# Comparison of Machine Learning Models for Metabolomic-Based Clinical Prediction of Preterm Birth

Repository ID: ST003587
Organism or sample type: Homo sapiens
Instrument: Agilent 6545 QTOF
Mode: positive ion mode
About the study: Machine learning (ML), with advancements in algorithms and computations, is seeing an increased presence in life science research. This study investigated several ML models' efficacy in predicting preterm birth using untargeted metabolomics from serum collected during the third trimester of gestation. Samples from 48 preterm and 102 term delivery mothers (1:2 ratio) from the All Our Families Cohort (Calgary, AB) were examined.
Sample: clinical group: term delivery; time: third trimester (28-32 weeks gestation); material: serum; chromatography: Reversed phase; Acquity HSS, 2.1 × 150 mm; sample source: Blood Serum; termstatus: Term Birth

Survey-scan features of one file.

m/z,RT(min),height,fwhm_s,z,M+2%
483.289,4.92,1.3e3,3,-,-
899.533,4.92,1.2e3,16,1,-
948.548,4.92,5.1e2,25,-,-
538.809,4.93,1.3e3,16,-,-
182.190,4.93,1.2e3,3,-,-
703.413,4.93,9.5e2,11,1,-
297.094,4.93,7.8e2,3,-,-
486.189,4.93,7.7e2,3,2,-
527.817,4.93,6.8e2,15,-,-
865.004,4.93,6.1e2,8,2,-
517.328,4.93,6.0e2,13,-,-
583.350,4.93,5.8e2,17,2,-
601.350,4.93,4.8e2,17,2,-
199.094,4.93,3.3e3,3,-,-
387.161,4.93,7.3e2,4,-,-
971.371,4.93,5.8e2,3,-,-
572.862,4.93,5.6e2,16,-,-
594.344,4.94,1.6e3,16,2,-
340.177,4.94,1.1e3,3,2,-
657.370,4.94,7.7e2,3,-,-
277.068,4.94,5.1e2,4,-,-
265.141,4.94,5.5e2,4,-,-
136.075,4.94,5.1e2,3,-,-
345.187,4.94,5.0e2,6,-,-
572.360,4.95,8.1e2,15,-,-
435.218,4.95,7.6e2,6,-,-
169.085,4.95,6.7e2,4,-,-
109.064,4.96,8.5e2,3,-,-
814.481,4.96,7.0e2,16,1,-
656.884,4.96,4.8e2,15,-,-
650.381,4.96,1.1e3,18,2,-
238.143,4.96,7.0e2,3,-,-
191.116,4.97,1.4e3,3,-,-
279.181,4.97,1.4e3,3,-,-
414.201,4.97,6.4e2,3,-,-
178.086,4.97,5.3e2,3,-,-
921.040,4.97,5.3e2,12,-,-
140.094,4.97,1.4e3,3,-,-
705.912,4.97,1.1e3,15,-,-
636.371,4.97,8.4e2,17,-,-
627.893,4.97,6.2e2,15,2,-
638.885,4.97,5.8e2,15,2,-
465.266,4.98,2.3e3,5,-,-
761.948,4.98,6.6e2,14,-,-
566.330,4.98,4.9e2,4,-,-
213.146,4.98,1.2e3,3,-,-
165.089,4.98,9.3e2,5,-,-
211.130,4.98,6.2e2,5,-,-
920.538,4.98,5.9e2,18,-,-
382.188,4.99,5.1e2,3,-,-
147.044,4.99,4.8e2,3,-,-
760.945,4.99,1.4e3,14,-,-
654.381,5.00,4.8e2,35,-,-
179.064,5.00,2.9e3,4,1,-
207.099,5.00,2.5e3,6,1,-
705.412,5.00,1.7e3,15,1,-
231.122,5.00,1.6e3,3,-,-
196.095,5.00,1.1e3,6,-,-
164.557,5.00,9.8e2,3,-,-
921.541,5.00,5.7e2,12,-,-
976.571,5.00,5.6e2,14,-,-
824.480,5.00,5.2e2,28,-,-
761.448,5.01,1.6e3,14,-,-
683.426,5.01,4.7e2,16,-,-
816.481,5.02,1.7e3,13,2,-
281.099,5.02,6.0e2,12,-,-
880.514,5.02,4.8e2,26,-,-
175.073,5.02,1.1e3,4,-,-
362.189,5.02,1.1e3,4,2,-
372.225,5.02,8.1e2,4,-,-
767.951,5.02,5.0e2,19,1,-
125.541,5.03,4.7e2,3,-,-
872.013,5.03,1.3e3,13,-,-
817.482,5.03,9.1e2,14,-,-
279.120,5.03,8.9e2,4,-,-
747.439,5.03,6.1e2,22,-,-
712.419,5.03,5.6e2,18,-,-
221.078,5.03,5.1e2,9,-,-
235.094,5.04,1.5e3,4,-,-
153.091,5.04,1.1e3,12,-,-
858.502,5.04,4.7e2,27,-,-
111.081,5.04,1.8e3,4,-,-
181.083,5.05,1.8e3,3,-,-
872.515,5.05,1.5e3,12,-,-
257.099,5.05,7.8e2,4,-,-
114.092,5.05,1.2e3,4,-,-
802.478,5.05,6.2e2,23,1,-
935.548,5.05,5.3e2,21,-,-
914.537,5.05,5.0e2,20,-,-
361.182,5.06,1.4e3,9,-,-
691.412,5.06,7.7e2,21,-,-
768.454,5.06,6.4e2,16,-,-
925.547,5.06,5.7e2,21,-,-
823.485,5.07,5.8e2,16,2,-
172.076,5.07,5.4e2,3,-,-
927.548,5.07,1.3e3,14,1,-
873.015,5.07,7.7e2,13,-,-
362.231,5.07,4.8e2,3,-,-
983.080,5.08,1.1e3,12,2,-
401.176,5.08,9.3e2,4,-,-
